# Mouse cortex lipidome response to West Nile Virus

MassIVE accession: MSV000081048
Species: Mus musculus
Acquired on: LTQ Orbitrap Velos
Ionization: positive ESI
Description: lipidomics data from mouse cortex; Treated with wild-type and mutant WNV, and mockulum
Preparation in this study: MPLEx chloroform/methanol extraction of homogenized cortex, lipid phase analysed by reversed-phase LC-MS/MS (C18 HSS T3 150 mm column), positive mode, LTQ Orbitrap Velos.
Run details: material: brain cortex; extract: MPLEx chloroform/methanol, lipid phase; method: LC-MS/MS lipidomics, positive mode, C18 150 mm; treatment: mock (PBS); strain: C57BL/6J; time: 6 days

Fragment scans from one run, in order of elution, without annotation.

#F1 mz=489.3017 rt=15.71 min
m/z|intensidad
210.032|11
376.146|63
377.180|85
432.084|226
433.203|999
434.302|24

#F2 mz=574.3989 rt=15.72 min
m/z|intensidad
177.128|27
291.195|44
295.227|38
297.266|17
315.270|16
335.300|72
388.286|15
389.276|635
403.270|116
441.378|16
448.055|21
469.308|36
476.482|21
487.340|38
511.342|33
529.320|999
530.186|21
538.292|20
539.364|26
555.656|44
556.393|258
557.589|29

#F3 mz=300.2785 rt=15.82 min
m/z|intensidad
125.141|19
153.186|18
166.158|16
172.148|19
173.160|11
181.208|13
198.247|11
199.215|17
213.133|18
227.178|13
247.225|64
265.237|414
280.333|25
282.243|583
283.242|999

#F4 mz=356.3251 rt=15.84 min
m/z|intensidad
111.073|52
125.141|55
179.196|34
183.094|41
251.149|48
255.258|184
256.144|217
268.041|177
273.018|52
274.196|304
276.345|62
277.173|51
279.188|124
282.328|57
295.260|105
311.331|41
311.998|52
320.332|999
320.932|62
324.352|104
337.377|147
339.294|331

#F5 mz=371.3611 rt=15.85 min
m/z|intensidad
129.070|99
147.044|99
241.109|154
242.244|19
259.162|534
280.305|168
294.306|16
295.321|94
298.236|176
299.208|17
308.255|254
315.142|15
325.220|84
326.264|421
327.301|12
329.051|38
353.414|85
355.024|999

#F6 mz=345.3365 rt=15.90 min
m/z|intensidad
91.091|168
96.965|213
116.975|214
146.047|184
156.955|184
190.163|205
233.084|999
239.086|192
240.178|183
308.776|196
328.264|321
340.209|197

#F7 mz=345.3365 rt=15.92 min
m/z|intensidad
139.044|570
151.001|491
175.223|429
233.093|999
234.075|134
241.236|206
287.153|318
327.302|543

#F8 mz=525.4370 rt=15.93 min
m/z|intensidad
106.872|30
106.924|31
118.916|30
164.009|59
170.117|749
188.127|337
191.106|41
191.803|32
249.797|29
263.235|85
276.139|30
280.263|125
331.148|31
340.294|98
384.260|36
393.994|33
414.956|29
436.045|33
462.936|33
464.223|135
481.230|122
482.234|999

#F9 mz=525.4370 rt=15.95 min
m/z|intensidad
152.092|29
153.065|14
170.068|295
188.057|945
188.974|11
280.184|228
340.271|15
385.278|17
463.304|11
464.240|137
465.453|34
467.308|999
481.431|20
482.237|152
507.325|62
508.315|68

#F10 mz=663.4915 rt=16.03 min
m/z|intensidad
194.034|70
223.146|71
236.131|71
250.061|85
280.111|86
318.274|89
320.239|107
334.279|331
336.226|350
350.252|339
351.207|181
352.235|103
366.255|223
492.409|73
535.414|118
551.422|95
587.500|69
605.436|84
607.454|557
618.520|141
645.484|120
663.488|999

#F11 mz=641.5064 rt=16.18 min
m/z|intensidad
95.086|41
109.101|69
167.010|70
170.118|47
172.133|46
193.121|68
213.032|56
225.031|127
243.041|259
281.093|272
299.103|791
323.004|56
337.155|76
355.165|228
379.069|557
435.131|92
455.103|146
473.113|147
511.161|355
529.173|999
567.226|137
585.235|906

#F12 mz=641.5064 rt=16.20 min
m/z|intensidad
210.027|24
292.203|59
293.158|16
294.199|22
296.245|15
310.325|16
332.208|15
346.268|15
355.206|11
378.955|104
433.408|11
435.068|131
511.103|27
529.278|40
567.112|119
583.405|22
585.235|999
586.355|13
623.340|324
624.190|40

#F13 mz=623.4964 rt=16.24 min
m/z|intensidad
211.120|42
291.161|50
294.292|51
308.157|88
393.345|71
395.365|87
443.704|44
447.324|44
449.167|49
464.513|56
465.457|66
474.759|65
480.411|41
496.172|55
505.523|52
519.348|38
538.164|37
563.224|50
567.243|999
587.570|190
605.574|439
606.498|65

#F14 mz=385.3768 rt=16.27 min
m/z|intensidad
115.035|20
133.120|24
185.158|29
191.173|48
201.065|34
223.127|24
229.176|33
234.084|23
245.254|35
262.168|37
293.249|42
303.330|28
311.030|32
313.213|25
322.280|97
325.263|103
329.250|23
340.210|45
340.851|27
349.219|162
367.357|999
368.352|55

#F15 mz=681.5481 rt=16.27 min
m/z|intensidad
116.968|81
143.952|67
170.115|88
180.099|236
184.072|147
194.114|999
195.036|331
206.114|129
220.130|299
224.125|277
261.222|94
320.255|108
352.244|148
384.237|78
426.191|70
437.983|68
448.078|69
496.885|67
546.255|80
585.804|69
652.559|68
676.000|66

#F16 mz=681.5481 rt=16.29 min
m/z|intensidad
194.994|160
276.248|208
277.133|248
278.316|276
282.181|378
284.060|150
294.172|802
296.240|139
320.279|184
328.229|231
350.224|142
352.267|419
368.079|162
384.119|156
487.479|197
505.459|186
569.453|153
581.552|197
587.398|208
605.491|806
623.429|999
663.500|216

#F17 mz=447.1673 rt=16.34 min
m/z|intensidad
141.087|20
177.076|37
193.037|12
205.073|17
215.168|50
223.107|78
240.894|13
258.972|115
271.215|16
279.128|90
280.125|17
289.285|23
297.132|15
307.248|19
335.102|284
336.056|18
391.104|425
392.251|23
428.472|34
429.290|82
430.322|93
447.170|999

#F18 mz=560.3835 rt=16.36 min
m/z|intensidad
264.233|25
280.106|35
281.138|29
374.343|22
462.270|27
480.339|24
484.236|25
487.416|31
497.432|376
499.169|169
502.267|999
503.319|26
504.257|32
515.233|95
516.354|36
517.258|37
524.165|44
525.137|24
528.341|25
541.589|45
542.554|223
543.456|269

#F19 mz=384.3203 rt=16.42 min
m/z|intensidad
150.839|113
198.166|100
211.121|113
233.253|88
247.044|68
256.122|139
266.141|255
271.176|171
322.173|85
326.352|285
328.970|300
340.357|304
341.991|152
356.369|94
366.377|999
367.279|134

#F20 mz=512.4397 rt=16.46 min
m/z|intensidad
232.097|23
233.084|14
301.284|21
309.178|20
323.337|18
327.227|55
334.260|54
415.803|16
421.501|14
426.329|19
427.180|14
449.431|84
467.257|196
468.365|27
469.328|26
476.492|16
480.160|15
482.402|37
485.119|33
494.348|122
495.404|999
503.681|19

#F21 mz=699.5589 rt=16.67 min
m/z|intensidad
100.994|304
109.100|999
120.964|471
121.100|463
128.954|446
131.876|345
133.101|334
155.107|791
172.132|462
185.042|309
186.021|395
206.109|334
227.161|312
261.219|494
277.216|363
285.236|345
294.241|702
331.128|542
420.251|308
524.478|326
579.531|451
646.166|305

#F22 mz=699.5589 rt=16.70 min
m/z|intensidad
172.139|69
230.147|67
256.256|53
277.277|47
280.158|48
292.234|179
293.248|61
294.265|115
296.243|208
308.229|49
310.284|95
312.261|79
328.223|57
354.431|54
402.220|53
601.544|112
623.551|185
640.805|98
641.528|999
654.492|59
681.459|102
682.402|82

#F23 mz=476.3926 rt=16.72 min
m/z|intensidad
334.265|16
339.317|25
340.276|38
341.298|24
413.329|999
420.178|16
431.329|724
458.385|42
459.409|159
460.415|29

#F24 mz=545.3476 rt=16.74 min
m/z|intensidad
183.980|152
185.048|117
248.099|116
250.028|82
266.185|259
318.323|190
328.301|69
347.283|88
363.234|69
415.317|68
447.293|121
460.083|92
463.251|124
482.299|125
485.240|298
486.790|92
499.352|86
500.343|299
501.453|92
510.422|97
527.333|999
528.398|248

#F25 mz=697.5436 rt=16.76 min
m/z|intensidad
277.113|41
282.200|58
289.217|42
292.256|103
294.265|155
296.138|47
308.173|169
310.263|84
323.343|94
326.188|96
340.017|52
577.564|89
599.523|965
603.489|51
621.561|113
638.724|83
639.467|999
641.319|45
652.264|52
665.469|51
679.478|140
680.393|77

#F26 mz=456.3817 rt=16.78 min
m/z|intensidad
250.164|98
275.224|133
280.321|133
294.106|125
295.152|137
317.339|92
319.359|112
326.320|225
372.001|106
375.342|139
383.202|97
393.311|190
394.139|126
400.692|168
404.456|96
410.298|144
411.329|999
415.236|126
424.508|309
428.505|113
438.432|949
439.298|715

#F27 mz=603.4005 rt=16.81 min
m/z|intensidad
213.131|119
247.157|67
262.140|86
265.298|346
291.050|73
292.061|73
319.255|72
346.967|62
415.701|149
416.319|92
443.218|72
445.385|129
505.487|71
518.402|999
529.459|88
531.388|70
544.259|260
559.008|118
574.997|94
584.709|369
585.570|611
586.487|309

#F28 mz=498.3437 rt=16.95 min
m/z|intensidad
104.107|55
105.110|17
124.999|15
184.073|999
185.076|406
186.077|314
480.333|28
498.345|21

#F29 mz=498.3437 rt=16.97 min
m/z|intensidad
184.029|700
185.024|343
186.010|271
478.389|39
480.346|999
481.439|22

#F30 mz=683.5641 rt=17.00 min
m/z|intensidad
182.121|151
193.142|263
198.155|248
228.195|386
261.131|289
278.277|202
280.197|208
294.256|617
296.103|511
322.183|162
328.275|214
346.295|272
354.189|376
436.426|175
449.519|311
512.195|203
555.399|151
604.500|167
607.598|999
625.417|929
665.503|468
666.358|240
